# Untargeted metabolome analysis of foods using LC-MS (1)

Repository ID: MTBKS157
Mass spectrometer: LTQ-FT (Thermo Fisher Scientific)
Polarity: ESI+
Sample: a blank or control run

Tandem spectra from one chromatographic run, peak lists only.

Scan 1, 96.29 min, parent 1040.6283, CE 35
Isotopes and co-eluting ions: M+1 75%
data <- data.frame(x = c(1024.062, 1024.729, 309.195, 858.142, 418.155, 477.171, 356.871, 918.404, 654.935, 891.176, 329.323, 521.757, 419.167, 612.772, 920.281, 715.204, 478.091, 353.053, 919.564, 745.323, 420.388, 787.126),
  I = c(100, 47, 24, 18, 17, 14, 14, 14, 12, 8, 8, 7, 7, 7, 7, 6, 6, 5, 5, 5, 5, 4))

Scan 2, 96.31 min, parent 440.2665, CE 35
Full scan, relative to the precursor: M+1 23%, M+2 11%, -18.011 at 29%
data <- data.frame(x = c(422.290, 404.722, 405.358, 425.210, 329.947, 387.258, 208.818, 147.034, 281.160, 197.231, 173.073, 421.160, 225.007, 423.220, 277.103, 384.658, 150.967, 245.193, 188.999, 391.361, 351.028, 295.243),
  I = c(100, 24, 23, 16, 12, 12, 11, 11, 10, 9, 9, 9, 8, 8, 8, 7, 7, 7, 7, 7, 7, 6))

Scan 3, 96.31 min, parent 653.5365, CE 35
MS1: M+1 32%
data <- data.frame(x = c(635.708, 599.792, 635.091, 401.165, 453.385, 403.366, 327.304, 443.334, 383.403, 429.237, 617.478, 389.422, 407.092, 387.256, 621.174, 611.852, 471.513, 390.957, 612.724, 529.511, 245.180, 233.246),
  I = c(100, 20, 19, 10, 6, 6, 6, 5, 4, 4, 4, 3, 3, 3, 3, 3, 3, 2, 2, 2, 2, 2))

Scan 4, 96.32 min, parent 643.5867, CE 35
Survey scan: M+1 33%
data <- data.frame(x = c(376.706, 625.456, 537.664, 317.139, 624.332, 597.790, 410.306, 353.264, 608.198, 588.725, 513.273, 611.927, 471.317, 204.920, 393.129, 378.810, 607.421, 498.397, 374.278, 372.102),
  I = c(100, 94, 43, 39, 36, 34, 33, 30, 30, 23, 20, 20, 17, 17, 15, 14, 14, 9, 8, 5))

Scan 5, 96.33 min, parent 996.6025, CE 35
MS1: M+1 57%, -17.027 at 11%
data <- data.frame(x = c(979.403, 980.334, 875.393, 477.430, 636.685, 876.337, 745.359, 505.995, 401.292, 524.108, 611.310, 357.292, 353.302, 442.282, 552.163, 359.176, 373.355, 343.987, 551.028, 521.285, 327.116, 329.227),
  I = c(100, 63, 38, 18, 13, 12, 12, 12, 8, 8, 8, 7, 7, 7, 7, 6, 6, 6, 5, 5, 5, 5))

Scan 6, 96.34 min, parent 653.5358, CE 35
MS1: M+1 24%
data <- data.frame(x = c(635.686, 387.224, 401.265, 471.525, 599.603, 597.737, 389.431, 443.530, 637.013, 383.305, 403.378, 607.075, 415.083, 523.464, 205.176, 603.001, 439.294),
  I = c(100, 11, 10, 10, 10, 9, 9, 8, 7, 5, 5, 4, 3, 3, 3, 2, 2))

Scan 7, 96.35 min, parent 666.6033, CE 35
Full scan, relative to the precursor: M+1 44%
data <- data.frame(x = c(237.242, 623.732, 586.284, 406.116, 648.307, 413.188, 356.883, 294.254, 592.218, 477.813, 497.364, 376.384, 613.420, 552.433),
  I = c(100, 69, 54, 51, 48, 47, 43, 32, 32, 31, 24, 21, 21, 16))

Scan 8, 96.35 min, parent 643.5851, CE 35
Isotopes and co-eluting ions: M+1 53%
data <- data.frame(x = c(625.560, 432.142, 583.514, 471.454, 354.943, 558.424, 488.317, 211.237, 615.056, 597.670, 410.686, 584.810, 224.195, 504.715, 569.409, 570.632, 600.416, 559.259, 594.412, 462.960, 591.331, 348.090),
  I = c(100, 48, 34, 23, 22, 22, 20, 20, 18, 17, 17, 16, 15, 14, 14, 14, 13, 13, 12, 11, 10, 10))

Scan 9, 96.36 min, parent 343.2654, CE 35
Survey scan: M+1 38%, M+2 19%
data <- data.frame(x = c(325.278, 324.665, 247.267),
  I = c(100, 14, 3))

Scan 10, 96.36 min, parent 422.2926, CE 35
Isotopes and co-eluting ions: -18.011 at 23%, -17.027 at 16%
data <- data.frame(x = c(404.230, 372.990, 337.193, 265.289, 386.854, 405.220, 311.326, 369.388, 281.189, 355.209, 161.144, 279.260, 363.277, 332.877, 136.949, 225.052, 245.227, 310.171, 272.962, 197.031, 327.290, 357.229),
  I = c(100, 51, 48, 37, 35, 34, 31, 29, 28, 27, 25, 25, 25, 22, 22, 21, 17, 17, 15, 13, 13, 13))

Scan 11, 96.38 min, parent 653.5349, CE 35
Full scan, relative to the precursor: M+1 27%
data <- data.frame(x = c(635.565, 389.333, 599.610, 383.298, 471.465, 636.273, 401.364, 371.438, 387.108, 456.283, 608.574, 511.457, 623.763, 403.396, 443.760, 220.974, 281.205, 212.867, 546.608),
  I = c(100, 10, 9, 7, 7, 5, 5, 3, 3, 3, 3, 3, 3, 3, 3, 2, 2, 2, 2))

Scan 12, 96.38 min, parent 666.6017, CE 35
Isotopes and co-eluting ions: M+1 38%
data <- data.frame(x = c(648.921, 631.308, 498.399, 620.321, 648.091, 399.390, 629.806, 651.634, 540.263, 582.445, 311.016, 599.443, 280.251, 376.714, 649.878, 383.080, 414.761, 595.654, 622.333, 625.157, 400.374, 394.427),
  I = c(100, 91, 88, 85, 81, 80, 64, 41, 33, 31, 30, 24, 16, 16, 16, 15, 14, 14, 13, 13, 7, 6))

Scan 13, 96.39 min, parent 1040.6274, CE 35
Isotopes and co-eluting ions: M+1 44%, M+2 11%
data <- data.frame(x = c(1023.295, 919.235, 831.274, 1023.981, 741.633, 901.137, 397.178, 440.989, 705.714, 477.315),
  I = c(100, 67, 23, 18, 17, 11, 9, 8, 8, 8))

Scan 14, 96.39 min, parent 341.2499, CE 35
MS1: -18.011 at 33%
data <- data.frame(x = c(323.327, 305.270, 211.042, 247.009, 142.963, 295.248, 193.110, 223.238, 121.108, 158.988, 258.984, 172.946, 109.046, 116.907),
  I = c(100, 8, 7, 5, 4, 4, 3, 3, 3, 3, 2, 2, 2, 2))

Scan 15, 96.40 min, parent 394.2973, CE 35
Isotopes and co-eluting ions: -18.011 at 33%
data <- data.frame(x = c(376.204, 377.154, 358.051, 359.285, 342.350, 327.176, 344.756, 175.106, 201.090, 243.217, 370.381, 363.048, 317.104, 169.065, 350.017, 304.131, 324.068, 311.341, 149.196, 271.128, 356.275, 329.205),
  I = c(100, 73, 47, 35, 33, 30, 25, 19, 16, 15, 12, 12, 10, 9, 7, 7, 7, 6, 6, 6, 6, 6))

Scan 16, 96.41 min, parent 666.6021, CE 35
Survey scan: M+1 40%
data <- data.frame(x = c(648.424, 547.617, 311.268, 358.983, 385.206, 501.386, 598.967, 546.496, 621.222, 521.572, 620.090, 494.097),
  I = c(100, 90, 50, 49, 44, 36, 32, 24, 20, 14, 14, 12))

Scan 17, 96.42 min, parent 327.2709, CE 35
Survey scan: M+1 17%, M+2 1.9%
data <- data.frame(x = c(310.184, 297.072, 228.224, 214.128, 200.033, 279.299, 142.073, 176.148, 96.863),
  I = c(100, 8, 6, 5, 3, 3, 2, 2, 2))

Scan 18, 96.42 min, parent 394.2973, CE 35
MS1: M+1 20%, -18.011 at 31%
data <- data.frame(x = c(376.256, 363.054, 345.021, 341.145, 359.247, 221.114, 377.105, 327.065, 350.277, 284.921, 239.199, 238.168, 284.269, 329.297, 336.693, 323.255, 325.973, 295.971, 266.220),
  I = c(100, 50, 47, 46, 30, 27, 23, 22, 19, 13, 13, 12, 10, 9, 7, 7, 6, 4, 3))

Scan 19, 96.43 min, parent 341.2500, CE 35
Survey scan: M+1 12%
data <- data.frame(x = c(323.242, 143.014, 247.138, 211.136, 245.206, 121.065, 271.156, 299.142, 173.080, 295.307),
  I = c(100, 5, 3, 3, 3, 3, 3, 3, 2, 2))

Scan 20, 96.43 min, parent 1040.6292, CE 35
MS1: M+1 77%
data <- data.frame(x = c(1023.412, 919.387, 639.530, 329.257, 479.411, 653.104, 353.353, 355.174, 508.486, 617.184, 583.632, 870.327, 883.054, 397.123, 1007.642, 811.662),
  I = c(100, 34, 17, 14, 10, 9, 9, 8, 6, 5, 4, 4, 3, 3, 3, 2))

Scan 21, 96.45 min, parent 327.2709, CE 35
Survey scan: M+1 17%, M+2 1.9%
data <- data.frame(x = c(310.189, 297.141, 250.214, 228.081, 292.233, 282.042, 143.008, 311.151, 279.320, 214.208),
  I = c(100, 6, 6, 5, 4, 4, 3, 3, 3, 2))

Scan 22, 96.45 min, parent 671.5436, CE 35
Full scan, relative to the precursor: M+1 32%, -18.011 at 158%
data <- data.frame(x = c(653.456, 581.245, 265.021, 494.718, 635.514, 624.880, 399.467),
  I = c(100, 6, 5, 5, 4, 3, 2))

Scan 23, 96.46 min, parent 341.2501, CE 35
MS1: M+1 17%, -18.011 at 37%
data <- data.frame(x = c(323.247, 305.257, 247.109, 169.102, 299.293, 295.081, 159.043, 300.278, 211.221, 216.931, 143.018, 309.240, 242.999, 209.267, 287.292),
  I = c(100, 9, 7, 5, 4, 4, 4, 4, 4, 3, 3, 3, 2, 2, 2))

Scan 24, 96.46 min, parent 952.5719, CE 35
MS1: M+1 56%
data <- data.frame(x = c(935.198, 935.988, 831.342, 329.277, 365.777, 916.181, 653.444, 639.247, 417.218, 866.748, 701.379, 477.289, 611.270, 567.294, 727.382, 523.495, 357.116),
  I = c(100, 26, 24, 23, 17, 14, 13, 12, 7, 7, 5, 5, 4, 3, 3, 3, 3))

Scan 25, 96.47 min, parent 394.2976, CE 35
data <- data.frame(x = c(376.381, 350.058, 233.007, 353.230, 310.046, 362.969, 141.039, 259.305, 209.044, 358.237, 137.129, 114.080, 341.406, 152.887, 156.182, 207.248, 291.162, 316.180, 148.875, 260.906, 199.015, 220.925),
  I = c(100, 42, 33, 25, 25, 24, 23, 20, 19, 16, 14, 13, 12, 12, 11, 11, 11, 10, 10, 10, 8, 7))

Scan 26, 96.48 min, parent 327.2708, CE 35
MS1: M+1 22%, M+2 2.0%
data <- data.frame(x = c(310.253, 297.163, 250.179, 309.199, 214.172, 292.106, 228.139, 129.029, 279.269, 213.152, 281.752),
  I = c(100, 7, 7, 5, 4, 4, 3, 3, 3, 3, 3))

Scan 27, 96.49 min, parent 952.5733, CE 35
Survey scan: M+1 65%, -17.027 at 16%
data <- data.frame(x = c(935.425, 831.378, 727.336, 521.185, 329.058, 697.546, 477.098, 847.501, 877.459, 611.378, 899.343, 399.093, 699.056, 933.983, 936.731, 445.454, 417.408, 353.202, 556.551, 920.690, 785.278),
  I = c(100, 22, 9, 8, 8, 7, 5, 4, 4, 4, 4, 4, 4, 3, 3, 3, 3, 2, 2, 2, 2))

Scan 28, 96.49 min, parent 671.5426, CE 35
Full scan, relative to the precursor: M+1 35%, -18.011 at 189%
data <- data.frame(x = c(653.536, 265.103, 417.400, 419.128, 635.529, 359.246, 625.265, 563.919, 617.170, 636.404, 622.768, 597.733, 647.722, 527.230, 557.787),
  I = c(100, 8, 5, 5, 4, 3, 3, 3, 3, 2, 2, 2, 2, 2, 2))

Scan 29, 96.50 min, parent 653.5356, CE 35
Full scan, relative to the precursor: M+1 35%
data <- data.frame(x = c(636.758, 636.063, 600.590, 471.095, 383.316, 637.970, 599.557, 582.535, 431.482, 282.173, 545.270, 403.320, 443.146, 430.283, 570.633, 550.358, 386.406, 513.964, 333.094, 441.258, 544.400, 389.381),
  I = c(100, 66, 11, 11, 9, 9, 9, 8, 8, 6, 6, 5, 5, 5, 5, 5, 5, 4, 4, 4, 4, 4))

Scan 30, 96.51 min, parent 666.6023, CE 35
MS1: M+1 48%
data <- data.frame(x = c(361.756, 623.582, 649.870, 435.328, 596.603, 281.286, 437.017, 439.319, 246.991, 469.739),
  I = c(100, 68, 55, 37, 33, 27, 26, 23, 12, 11))

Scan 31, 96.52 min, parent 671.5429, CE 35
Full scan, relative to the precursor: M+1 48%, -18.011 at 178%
data <- data.frame(x = c(653.376, 208.771, 405.328, 583.448, 589.030, 549.750, 398.115),
  I = c(100, 13, 11, 8, 4, 3, 3))

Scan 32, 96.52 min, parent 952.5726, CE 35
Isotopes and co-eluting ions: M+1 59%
data <- data.frame(x = c(935.261, 831.338, 905.819, 329.390, 936.885, 653.343, 641.620, 504.665, 697.668, 891.361, 489.137, 521.211, 311.104, 436.368, 475.093, 477.568, 523.142, 759.462, 933.401),
  I = c(100, 36, 11, 10, 9, 8, 7, 6, 6, 5, 5, 4, 4, 4, 4, 4, 3, 3, 2))

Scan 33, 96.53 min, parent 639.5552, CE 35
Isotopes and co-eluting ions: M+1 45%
data <- data.frame(x = c(389.266, 621.728, 406.845, 611.628, 621.081, 387.304, 336.844, 531.412, 371.329, 205.086, 598.475, 563.205, 343.387, 580.255, 382.277, 267.222, 189.126, 498.933, 593.140, 232.915, 369.387, 373.338),
  I = c(100, 96, 54, 23, 19, 16, 14, 14, 13, 13, 11, 11, 9, 8, 8, 8, 8, 7, 7, 7, 7, 6))

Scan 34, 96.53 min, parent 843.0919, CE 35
data <- data.frame(x = c(263.172, 590.418, 824.341, 507.497, 825.048, 796.958, 793.108, 654.561, 657.543),
  I = c(100, 82, 73, 63, 40, 34, 24, 19, 16))

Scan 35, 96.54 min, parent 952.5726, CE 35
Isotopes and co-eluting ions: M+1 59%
data <- data.frame(x = c(936.488, 935.204, 832.438, 831.613, 699.697, 892.336, 853.172, 938.086, 641.405, 516.120, 330.187, 521.993, 374.129, 840.765, 353.008, 431.311, 925.754, 505.713, 536.197, 854.662, 477.525, 478.286),
  I = c(100, 33, 32, 26, 18, 12, 11, 8, 7, 7, 6, 6, 6, 5, 5, 5, 5, 5, 4, 4, 4, 4))

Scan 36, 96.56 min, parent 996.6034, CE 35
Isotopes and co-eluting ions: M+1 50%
data <- data.frame(x = c(979.264, 875.212, 329.340, 477.353, 771.425, 415.268, 485.114, 549.132, 567.395, 339.075, 491.463, 618.065, 611.319, 521.259, 529.421, 699.700, 357.165, 551.321, 961.463, 441.392, 425.311, 767.130),
  I = c(100, 25, 14, 10, 9, 8, 5, 4, 4, 4, 4, 4, 4, 4, 3, 3, 3, 3, 3, 3, 3, 2))

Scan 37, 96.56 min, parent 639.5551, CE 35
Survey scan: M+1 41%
data <- data.frame(x = c(621.452, 389.232, 387.165, 611.665, 406.963, 219.098, 367.217, 622.547, 406.033, 327.131, 498.241, 577.143, 200.963, 425.408, 347.209, 592.947, 563.248, 634.113, 401.897, 460.694, 431.332, 428.367),
  I = c(100, 96, 36, 30, 18, 14, 14, 11, 11, 10, 9, 9, 7, 7, 7, 6, 6, 5, 5, 5, 5, 5))

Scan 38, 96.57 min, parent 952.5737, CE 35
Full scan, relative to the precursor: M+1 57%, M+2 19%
data <- data.frame(x = c(936.459, 832.441, 478.451, 938.828, 698.343, 937.163, 839.254, 848.148, 563.511, 935.551, 373.242, 402.464, 489.253, 477.057, 637.892, 419.231, 330.305, 918.166, 682.300, 353.984, 938.029, 831.545),
  I = c(100, 51, 30, 28, 25, 22, 21, 20, 17, 16, 14, 11, 10, 10, 10, 9, 9, 9, 8, 8, 8, 8))

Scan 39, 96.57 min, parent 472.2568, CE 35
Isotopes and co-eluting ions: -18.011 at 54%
data <- data.frame(x = c(453.909, 429.188, 430.245, 441.496, 382.393, 338.270, 419.076, 172.987, 388.120, 157.177, 359.220, 428.169, 182.906, 454.787, 217.878, 401.429, 462.843, 434.138, 335.758, 295.155, 219.161, 145.067),
  I = c(100, 30, 19, 14, 14, 13, 13, 13, 13, 12, 12, 10, 10, 9, 9, 9, 9, 8, 8, 8, 8, 8))

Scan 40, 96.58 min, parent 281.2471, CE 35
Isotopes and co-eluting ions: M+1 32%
data <- data.frame(x = c(263.299, 245.202, 183.063, 235.116, 205.143, 253.192, 109.078, 249.969, 223.222, 197.196, 225.157, 119.055, 140.897, 265.723, 175.029, 241.088, 96.994, 147.074, 264.936, 110.934, 162.864, 164.947),
  I = c(100, 45, 16, 15, 13, 13, 12, 10, 10, 10, 9, 7, 7, 7, 7, 7, 6, 6, 6, 6, 6, 5))

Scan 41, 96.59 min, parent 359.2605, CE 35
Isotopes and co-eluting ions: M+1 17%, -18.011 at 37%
data <- data.frame(x = c(341.233, 251.249, 265.333, 247.252, 323.334),
  I = c(100, 29, 9, 4, 3))

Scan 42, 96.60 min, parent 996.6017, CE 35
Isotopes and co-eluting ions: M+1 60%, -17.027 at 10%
data <- data.frame(x = c(979.361, 875.414, 477.335, 329.191, 471.349, 891.379, 309.105, 463.202, 977.758, 373.198, 741.163, 504.921, 914.807, 315.269, 523.014, 383.289, 353.312, 960.228, 639.380, 548.848, 726.830, 831.436),
  I = c(100, 25, 23, 9, 9, 8, 6, 5, 5, 5, 4, 4, 4, 4, 4, 4, 4, 4, 3, 3, 3, 3))

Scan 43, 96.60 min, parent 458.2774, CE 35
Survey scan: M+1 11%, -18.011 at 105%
data <- data.frame(x = c(440.133, 441.250, 427.212, 409.060, 423.201, 269.010, 207.133, 356.853, 320.271, 391.365, 315.219, 340.675, 402.483, 359.167, 267.240, 387.451, 439.417, 393.301, 423.975, 148.009, 279.300, 378.861),
  I = c(100, 70, 42, 17, 15, 12, 12, 11, 10, 10, 9, 9, 9, 8, 8, 8, 7, 6, 6, 6, 6, 6))

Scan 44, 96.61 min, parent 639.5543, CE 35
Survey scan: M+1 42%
data <- data.frame(x = c(621.446, 389.236, 371.256, 387.308, 611.668, 497.210, 319.381, 404.754, 205.024, 406.920, 622.211, 388.119, 598.241, 601.210, 429.774, 187.179, 414.921, 330.950, 317.341, 316.206, 308.164, 359.139),
  I = c(100, 70, 41, 29, 21, 15, 12, 11, 10, 9, 8, 8, 8, 8, 7, 7, 7, 7, 6, 6, 6, 6))

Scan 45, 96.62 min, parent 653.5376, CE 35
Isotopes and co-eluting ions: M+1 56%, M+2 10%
data <- data.frame(x = c(636.550, 600.650, 599.598, 613.430, 637.363, 265.215, 573.383, 439.424, 309.253, 561.437, 401.348, 590.191, 482.148, 623.587, 427.394, 631.385, 403.101, 430.526, 472.394, 255.963),
  I = c(100, 19, 18, 15, 14, 11, 10, 9, 8, 8, 7, 6, 5, 5, 5, 5, 4, 4, 2, 2))

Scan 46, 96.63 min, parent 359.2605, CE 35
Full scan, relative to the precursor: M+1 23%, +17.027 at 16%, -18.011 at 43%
data <- data.frame(x = c(341.235, 251.191, 265.321, 247.130, 315.289, 323.229, 233.296),
  I = c(100, 30, 15, 6, 5, 3, 2))

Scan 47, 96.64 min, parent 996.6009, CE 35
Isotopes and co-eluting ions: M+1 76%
data <- data.frame(x = c(979.140, 875.352, 381.213, 329.185, 771.662, 373.227, 507.082, 477.393, 611.414, 770.995, 592.792, 743.264, 891.299, 961.312, 828.403, 489.448, 399.025, 979.879, 593.574, 463.239, 308.960, 577.338),
  I = c(100, 62, 22, 19, 18, 16, 15, 13, 12, 11, 10, 9, 8, 8, 7, 6, 5, 5, 5, 5, 4, 4))

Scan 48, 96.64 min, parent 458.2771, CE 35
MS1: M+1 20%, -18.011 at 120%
data <- data.frame(x = c(439.709, 440.479, 441.302, 409.084, 448.449, 291.301, 430.881, 427.101, 255.196, 381.336, 281.037, 358.368, 319.358, 340.849, 206.798, 372.129, 408.468, 244.981, 239.266, 405.334, 407.140, 420.989),
  I = c(100, 68, 42, 14, 11, 11, 9, 8, 7, 7, 7, 6, 6, 6, 6, 5, 5, 5, 5, 5, 5, 4))

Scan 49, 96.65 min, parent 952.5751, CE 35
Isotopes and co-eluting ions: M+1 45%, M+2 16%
data <- data.frame(x = c(936.577, 935.749, 832.195, 420.325, 885.591, 728.539, 327.034, 893.580, 831.121, 614.630, 396.651, 654.421, 937.455, 610.853, 699.069, 787.662, 659.029, 686.584, 851.128, 705.811, 374.246, 788.742),
  I = c(100, 35, 32, 8, 6, 5, 5, 5, 5, 4, 4, 4, 4, 4, 4, 4, 3, 3, 3, 3, 3, 3))

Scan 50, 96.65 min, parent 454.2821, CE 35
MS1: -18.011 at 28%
data <- data.frame(x = c(435.981, 422.969, 436.689, 405.172, 363.895, 179.004, 395.393, 398.724, 277.123, 412.897, 290.837, 408.489, 158.950, 199.236, 390.032, 235.037, 411.268, 341.305, 196.980, 337.780, 214.945, 148.026),
  I = c(100, 39, 37, 36, 26, 25, 23, 23, 21, 19, 18, 18, 16, 15, 15, 14, 14, 13, 13, 13, 12, 12))

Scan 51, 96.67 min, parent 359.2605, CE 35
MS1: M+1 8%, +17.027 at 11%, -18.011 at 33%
data <- data.frame(x = c(341.232, 251.221, 265.200, 315.316, 323.364, 247.252),
  I = c(100, 32, 16, 5, 4, 4))

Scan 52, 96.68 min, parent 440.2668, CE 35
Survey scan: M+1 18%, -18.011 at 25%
data <- data.frame(x = c(422.235, 421.500, 381.282, 277.275, 177.225, 253.168, 387.227, 404.765, 352.934, 339.173, 294.086, 267.212, 163.080, 189.164, 409.326, 326.117, 262.966, 323.241, 139.149, 399.160, 175.062, 377.241),
  I = c(100, 47, 22, 18, 15, 13, 12, 12, 12, 11, 11, 11, 10, 10, 10, 9, 9, 9, 9, 8, 8, 8))

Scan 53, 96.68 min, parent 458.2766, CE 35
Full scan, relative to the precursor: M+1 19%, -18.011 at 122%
data <- data.frame(x = c(440.034, 413.923, 255.296, 422.110, 440.997, 291.333, 395.121, 225.041, 217.917, 397.358, 423.170, 208.119, 427.379, 402.002, 426.129, 239.162, 251.248, 388.454, 209.212),
  I = c(100, 37, 35, 28, 27, 20, 19, 19, 17, 11, 11, 10, 10, 10, 10, 10, 9, 8, 8))

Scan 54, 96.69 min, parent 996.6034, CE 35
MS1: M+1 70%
data <- data.frame(x = c(980.475, 979.228, 875.303, 876.281, 612.408, 417.380, 477.031, 787.405, 374.437, 847.051, 562.936, 329.300, 936.543, 892.222, 832.405, 353.298, 908.679, 416.437, 383.410, 486.301, 397.147, 769.331),
  I = c(100, 89, 55, 13, 12, 10, 9, 9, 8, 8, 7, 7, 7, 6, 6, 5, 5, 5, 4, 4, 4, 4))

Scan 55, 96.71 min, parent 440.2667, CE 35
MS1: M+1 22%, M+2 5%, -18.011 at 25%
data <- data.frame(x = c(422.020, 211.246, 386.964, 422.980, 133.057, 404.224, 425.172, 358.089, 371.268, 382.219, 338.285, 394.162, 346.021, 173.178, 405.956, 281.330, 351.146, 179.106, 327.339, 151.033, 231.087, 409.389),
  I = c(100, 34, 22, 18, 17, 16, 11, 11, 11, 9, 8, 7, 7, 7, 6, 6, 6, 6, 5, 5, 5, 5))

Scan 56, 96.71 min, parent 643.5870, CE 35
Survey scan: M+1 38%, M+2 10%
data <- data.frame(x = c(625.622, 569.586, 567.340, 626.465, 564.401, 599.476, 594.212, 432.993, 420.369, 581.286, 522.552, 234.931, 501.371, 607.385, 576.547, 526.518, 596.822, 409.102, 437.331, 342.363, 393.308, 608.044),
  I = c(100, 23, 20, 19, 17, 16, 16, 16, 14, 13, 11, 10, 10, 10, 10, 9, 9, 9, 7, 7, 7, 6))

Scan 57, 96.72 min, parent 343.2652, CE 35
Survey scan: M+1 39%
data <- data.frame(x = c(325.261, 307.254, 297.237, 273.065),
  I = c(100, 4, 2, 2))

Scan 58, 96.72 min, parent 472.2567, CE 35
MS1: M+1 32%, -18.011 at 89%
data <- data.frame(x = c(454.263, 453.375, 437.075, 419.135, 341.243, 423.271, 235.222, 440.287, 237.112, 379.277, 155.147, 455.308, 426.067, 430.405, 386.959, 365.438, 192.990, 215.148, 146.990, 441.210, 184.965, 217.868),
  I = c(100, 29, 20, 19, 18, 17, 16, 15, 14, 14, 14, 12, 11, 11, 10, 8, 7, 7, 7, 7, 6, 6))

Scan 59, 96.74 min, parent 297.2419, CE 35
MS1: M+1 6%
data <- data.frame(x = c(279.115, 239.298, 196.971, 138.920, 261.229, 253.268, 202.953, 254.996),
  I = c(100, 11, 11, 5, 5, 4, 3, 2))

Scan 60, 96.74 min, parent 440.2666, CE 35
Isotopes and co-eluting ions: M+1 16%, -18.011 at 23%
data <- data.frame(x = c(422.362, 404.894, 421.737, 353.292, 281.217, 373.127, 357.220, 394.002, 268.204, 295.176, 386.952, 425.345, 301.049, 399.270, 391.311, 344.228, 158.928, 200.836, 371.145, 202.819, 284.199, 130.979),
  I = c(100, 54, 51, 31, 25, 23, 23, 23, 22, 20, 19, 19, 17, 14, 13, 11, 11, 11, 10, 10, 9, 9))
